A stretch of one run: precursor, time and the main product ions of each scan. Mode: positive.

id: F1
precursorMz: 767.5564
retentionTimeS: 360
mass: [146.9790, 184.0740, 185.0810, 562.4967, 578.5046, 583.4931, 584.4674, 595.4652, 622.4796, 624.5112, 626.5110, 692.4919, 706.5364, 707.4708, 708.4622, 708.5348, 709.5485, 719.4626, 728.5233, 729.5121, 729.5988, 730.5569, 744.5441, 751.5612, 752.5710, 756.5625, 757.5659, 758.5759]
abundance: [6, 57, 9, 12, 7, 6, 72, 7, 8, 6, 9, 5, 10, 5, 91, 18, 100, 21, 8, 14, 11, 6, 6, 16, 20, 63, 10, 8]

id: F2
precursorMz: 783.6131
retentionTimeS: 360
mass: [86.0980, 125.0002, 184.0739, 185.0766, 520.3389, 521.3417, 781.0623]
abundance: [3, 7, 100, 37, 2, 3, 14]

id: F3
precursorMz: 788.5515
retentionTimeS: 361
mass: [184.0740, 185.0758, 361.2735, 502.3309, 599.4906, 603.5322, 605.5185, 647.5006, 648.4149, 728.2484, 728.5090, 729.5543, 729.5834, 730.5771, 770.6250, 776.5856, 777.5621, 777.5962, 782.5659, 783.5606]
abundance: [44, 4, 3, 6, 3, 100, 2, 75, 2, 3, 14, 3, 3, 81, 4, 5, 3, 3, 7, 10]

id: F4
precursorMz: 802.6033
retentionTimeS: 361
mass: [184.0735, 219.1738, 619.4697, 743.4583, 744.5533]
abundance: [16, 4, 5, 6, 100]

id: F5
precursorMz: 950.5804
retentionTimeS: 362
mass: [184.0739, 756.5533, 950.5804]
abundance: [10, 100, 27]

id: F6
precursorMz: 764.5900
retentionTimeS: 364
mass: [184.0737, 337.2748, 579.5332, 623.5026, 706.5377]
abundance: [30, 8, 2, 100, 95]

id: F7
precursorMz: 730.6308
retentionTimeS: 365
mass: [125.0001, 184.0734, 185.0761, 712.5809, 728.2469]
abundance: [4, 100, 30, 9, 5]

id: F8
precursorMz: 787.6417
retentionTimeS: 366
mass: [184.0727, 646.4958, 668.5026, 727.5677, 729.5867]
abundance: [32, 2, 3, 15, 100]

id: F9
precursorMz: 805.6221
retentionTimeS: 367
mass: [146.9816, 184.0734, 599.5042, 600.5044, 621.4871, 622.4862, 745.4733, 746.4777, 769.4813, 782.5651, 802.9747]
abundance: [8, 60, 4, 15, 17, 89, 11, 100, 4, 16, 7]

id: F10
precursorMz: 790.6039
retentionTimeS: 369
mass: [184.0738, 369.3508, 732.5515, 790.6042]
abundance: [16, 3, 100, 16]

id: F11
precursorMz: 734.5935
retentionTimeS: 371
mass: [125.0001, 184.0736, 185.0765, 186.0780, 732.2032]
abundance: [3, 100, 36, 16, 6]

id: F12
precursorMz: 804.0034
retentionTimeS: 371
mass: [184.0730, 185.0765, 621.4821, 745.4778, 745.5629, 782.5636, 783.5695, 784.5746]
abundance: [91, 10, 11, 11, 2, 100, 97, 36]

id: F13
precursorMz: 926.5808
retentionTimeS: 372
mass: [184.0732, 732.5523, 926.5776]
abundance: [11, 100, 27]

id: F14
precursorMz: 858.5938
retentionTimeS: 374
mass: [184.0734, 185.0779, 673.4673, 758.5649, 759.5688, 858.5916]
abundance: [21, 2, 2, 14, 73, 100]

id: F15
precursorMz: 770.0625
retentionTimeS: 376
mass: [146.9825, 184.0739, 185.0798, 502.3328, 503.3278, 575.5002, 576.4990, 597.4636, 597.4906, 598.4794, 721.4774, 722.4838, 758.5676, 759.5766, 760.5850, 761.5603, 761.5967, 762.5778, 763.5920]
abundance: [3, 43, 2, 2, 3, 5, 4, 4, 12, 8, 16, 8, 100, 66, 6, 4, 3, 4, 2]

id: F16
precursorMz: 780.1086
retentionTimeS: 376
mass: [184.0738, 185.0761, 575.4988, 597.4864, 721.4856, 758.5710, 759.5729, 760.5779]
abundance: [52, 8, 2, 8, 10, 69, 100, 54]

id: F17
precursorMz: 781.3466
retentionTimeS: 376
mass: [146.9809, 184.0735, 185.0772, 186.0810, 575.5079, 576.4988, 576.5236, 597.4863, 598.4911, 621.4946, 721.4604, 721.4916, 722.4836, 745.4938, 758.5710, 759.5760, 760.5781, 761.5660, 761.5953, 762.5743, 763.6134, 779.0463]
abundance: [9, 100, 6, 4, 4, 9, 7, 25, 57, 9, 7, 10, 70, 5, 71, 27, 34, 16, 12, 7, 4, 4]

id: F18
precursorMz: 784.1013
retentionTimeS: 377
mass: [86.0977, 124.9998, 184.0737, 185.0765, 186.0779, 781.0597, 782.0610]
abundance: [2, 5, 100, 26, 5, 3, 2]

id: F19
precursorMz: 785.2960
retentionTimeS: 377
mass: [124.9993, 184.0732, 185.0760, 186.0776, 187.0796, 783.0596]
abundance: [3, 100, 36, 23, 3, 6]

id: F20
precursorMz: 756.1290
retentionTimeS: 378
mass: [184.0728, 185.0783]
abundance: [100, 5]

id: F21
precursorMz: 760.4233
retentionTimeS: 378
mass: [86.0978, 125.0000, 184.0734, 184.9626, 185.0760, 186.0777, 497.3385, 498.3435, 758.1347]
abundance: [3, 8, 100, 3, 49, 29, 2, 2, 14]

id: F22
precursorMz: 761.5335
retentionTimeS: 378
mass: [124.9993, 184.0735, 185.0761, 186.0777, 187.0807, 759.1376]
abundance: [4, 100, 51, 39, 6, 8]

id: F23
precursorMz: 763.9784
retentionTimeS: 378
mass: [184.0727, 186.0770, 579.5328, 623.5026]
abundance: [4, 3, 21, 100]

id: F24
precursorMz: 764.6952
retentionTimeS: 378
mass: [579.5347, 623.5021]
abundance: [27, 100]

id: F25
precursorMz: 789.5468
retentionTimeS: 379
mass: [86.1002, 184.0728, 185.0693, 327.3213, 467.2479, 478.2487, 478.3279, 478.3547, 479.3110, 502.3316, 526.3259, 526.3534, 575.4916, 579.5176, 579.5384, 604.5364, 606.5175, 623.5001, 627.5989, 637.4185, 661.4319, 758.5690, 761.4261, 761.4619, 782.5485, 789.5435]
abundance: [1, 4, 1, 1, 1, 1, 9, 2, 3, 8, 3, 2, 5, 1, 2, 8, 1, 14, 2, 1, 4, 1, 2, 1, 2, 100]

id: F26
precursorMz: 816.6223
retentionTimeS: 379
mass: [184.0735, 758.5676, 816.6228]
abundance: [15, 100, 14]

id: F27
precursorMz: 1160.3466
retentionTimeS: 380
mass: [184.0728, 597.4891, 621.4772, 721.4777, 745.4603, 745.4831, 758.5698, 759.5767, 780.5510, 781.5538, 782.5667, 783.5694, 804.5455, 805.5463, 1160.3392]
abundance: [9, 4, 3, 8, 2, 2, 81, 11, 100, 22, 38, 3, 56, 7, 41]

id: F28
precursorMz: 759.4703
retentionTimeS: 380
mass: [86.0986, 125.0009, 166.0637, 184.0740, 184.8514, 184.8665, 184.9636, 185.0763, 496.3380, 497.3415, 503.3307, 576.5032, 757.1388]
abundance: [5, 11, 2, 100, 5, 3, 7, 35, 4, 5, 3, 4, 20]

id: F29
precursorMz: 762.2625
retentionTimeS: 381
mass: [125.0010, 184.0739, 185.0769, 186.0785, 187.0810, 758.5735, 759.5784, 760.1269]
abundance: [3, 100, 48, 44, 9, 3, 8, 3]

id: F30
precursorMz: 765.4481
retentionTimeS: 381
mass: [579.5304, 580.5352, 623.5020, 624.5048, 748.5444]
abundance: [26, 42, 9, 100, 2]

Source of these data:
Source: Homo sapiens
Sample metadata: method: QTOF positive mode; clinical group: treatment-resistant depression; time: about 3 weeks, before tenth ECT; treatment: electroconvulsive therapy; material: blood plasma
Project: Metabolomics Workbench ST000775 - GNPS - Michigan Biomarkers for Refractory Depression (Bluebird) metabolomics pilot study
